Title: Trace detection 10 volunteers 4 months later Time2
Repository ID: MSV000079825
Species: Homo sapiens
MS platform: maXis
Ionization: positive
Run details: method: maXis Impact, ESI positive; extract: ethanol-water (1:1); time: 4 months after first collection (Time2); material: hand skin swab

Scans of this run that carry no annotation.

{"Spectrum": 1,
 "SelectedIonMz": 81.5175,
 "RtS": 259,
 "mass_to_charge": [79.0167, 79.5156],
 "int": [100, 66]}

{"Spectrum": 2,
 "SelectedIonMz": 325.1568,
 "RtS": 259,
 "mass_to_charge": [93.0701, 107.0884, 125.0966, 130.1258, 143.1098, 145.0448, 153.0912, 168.1078, 187.0644, 197.0984, 208.1089, 213.0620, 235.2880, 265.1773, 277.0890, 280.1953, 285.2820, 287.1237, 309.6728, 323.1365, 323.1783, 325.1604],
 "int": [26, 24, 23, 23, 23, 25, 31, 26, 22, 26, 21, 21, 22, 25, 25, 24, 38, 25, 21, 25, 25, 100]}

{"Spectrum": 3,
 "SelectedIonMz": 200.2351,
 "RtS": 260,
 "mass_to_charge": [85.0629, 91.0497, 97.1008, 101.9491, 126.9578, 127.0789, 141.0956, 157.9718, 160.9500, 171.0285, 173.0490, 176.9720, 183.1275, 189.0924, 190.0884, 190.1723, 200.2368],
 "int": [9, 6, 9, 5, 3, 9, 9, 5, 6, 9, 8, 7, 5, 8, 14, 2, 100]}

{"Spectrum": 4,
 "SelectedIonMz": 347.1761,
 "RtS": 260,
 "mass_to_charge": [123.0792, 139.1096, 145.0592, 155.1131, 171.0988, 177.0806, 216.1847, 232.0601, 239.0949, 242.2102, 269.2080, 285.1778, 286.0725, 287.0731, 287.1642, 303.1442, 308.2560, 310.2335, 328.1165, 328.2283, 329.1231, 329.2170],
 "int": [52, 67, 53, 58, 54, 53, 69, 58, 57, 58, 54, 57, 56, 56, 55, 53, 58, 61, 60, 56, 100, 66]}

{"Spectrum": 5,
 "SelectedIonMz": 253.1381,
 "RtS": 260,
 "mass_to_charge": [99.9832, 107.0452, 121.0934, 133.1009, 147.1174, 153.1242, 176.9985, 181.1158, 183.0413, 196.1050, 208.1519, 209.1125, 211.9827, 213.0358, 215.1062, 217.1162, 221.0903, 225.0975, 232.1056, 236.1742, 237.1080, 253.1395],
 "int": [19, 27, 21, 24, 27, 21, 31, 21, 21, 21, 24, 20, 35, 19, 30, 19, 31, 18, 29, 20, 18, 100]}

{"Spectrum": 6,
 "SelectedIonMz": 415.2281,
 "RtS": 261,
 "mass_to_charge": [97.1003, 98.1043, 120.0619, 125.0958, 126.0937, 133.1010, 148.0493, 153.0915, 161.0586, 161.1283, 169.0795, 171.1023, 189.1084, 192.0240, 213.0911, 227.1271, 265.1774, 291.1035, 299.1174, 397.2346, 413.2116, 415.2314],
 "int": [34, 16, 11, 30, 11, 11, 12, 15, 13, 14, 11, 36, 14, 12, 11, 21, 12, 13, 12, 17, 18, 100]}

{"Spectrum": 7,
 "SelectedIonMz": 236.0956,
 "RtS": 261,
 "mass_to_charge": [83.0811, 97.0949, 101.0588, 108.0897, 125.0522, 125.1039, 143.0861, 152.9962, 163.0424, 165.0869, 171.1051, 179.0412, 189.1144, 190.0269, 207.0423, 209.0479, 215.1180, 217.1462, 220.1474, 227.0597, 229.1015, 234.1082],
 "int": [39, 48, 41, 44, 32, 32, 34, 41, 32, 36, 40, 33, 67, 32, 37, 100, 44, 39, 32, 81, 37, 44]}

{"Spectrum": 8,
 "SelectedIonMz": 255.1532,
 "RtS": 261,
 "mass_to_charge": [95.0932, 99.0462, 107.0893, 109.0665, 121.9183, 126.0960, 165.0153, 178.0912, 189.1062, 190.0708, 199.1351, 209.1120, 221.1555, 222.1155, 227.0589, 232.0814, 235.1172, 236.0980, 236.1463, 245.0704, 245.1024, 255.1556],
 "int": [10, 11, 10, 11, 14, 10, 12, 12, 10, 13, 12, 27, 11, 11, 14, 13, 11, 100, 14, 29, 32, 64]}

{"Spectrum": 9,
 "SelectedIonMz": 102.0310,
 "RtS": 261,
 "mass_to_charge": [79.0158, 82.0197, 84.9593, 87.9992, 88.0215, 88.0496, 88.0813, 88.8657, 90.8960, 91.0254, 94.0751, 96.0290, 97.0284, 99.8540, 100.0304],
 "int": [54, 14, 27, 10, 100, 5, 6, 3, 5, 43, 11, 16, 40, 9, 31]}

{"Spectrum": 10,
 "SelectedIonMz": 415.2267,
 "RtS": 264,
 "mass_to_charge": [97.0972, 107.0950, 125.0610, 125.0935, 127.0744, 153.0551, 153.0948, 155.1081, 169.1181, 171.0983, 189.1149, 209.1552, 227.1281, 245.1251, 247.1130, 259.2185, 265.1609, 381.2418, 397.2096, 410.9900, 413.2473, 415.2306],
 "int": [17, 10, 9, 29, 12, 11, 11, 9, 10, 13, 24, 14, 21, 9, 12, 10, 9, 10, 16, 9, 13, 100]}

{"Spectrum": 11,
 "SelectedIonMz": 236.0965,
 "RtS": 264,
 "mass_to_charge": [95.0854, 97.1021, 101.0987, 118.0033, 125.0943, 135.0759, 139.0439, 139.0744, 153.0212, 171.1001, 175.1099, 177.0885, 183.0277, 191.1065, 195.0639, 195.1016, 206.0981, 209.0476, 227.0557, 229.7615, 233.1071, 236.0983],
 "int": [6, 6, 7, 6, 11, 6, 6, 6, 7, 7, 9, 6, 6, 6, 6, 8, 6, 12, 28, 6, 6, 100]}

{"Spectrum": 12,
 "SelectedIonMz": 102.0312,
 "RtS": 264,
 "mass_to_charge": [79.0160, 84.9601, 88.0218, 89.0214, 91.0573, 95.0873, 97.0260, 97.9774, 99.0520, 100.0329],
 "int": [58, 10, 100, 9, 3, 7, 25, 3, 5, 9]}
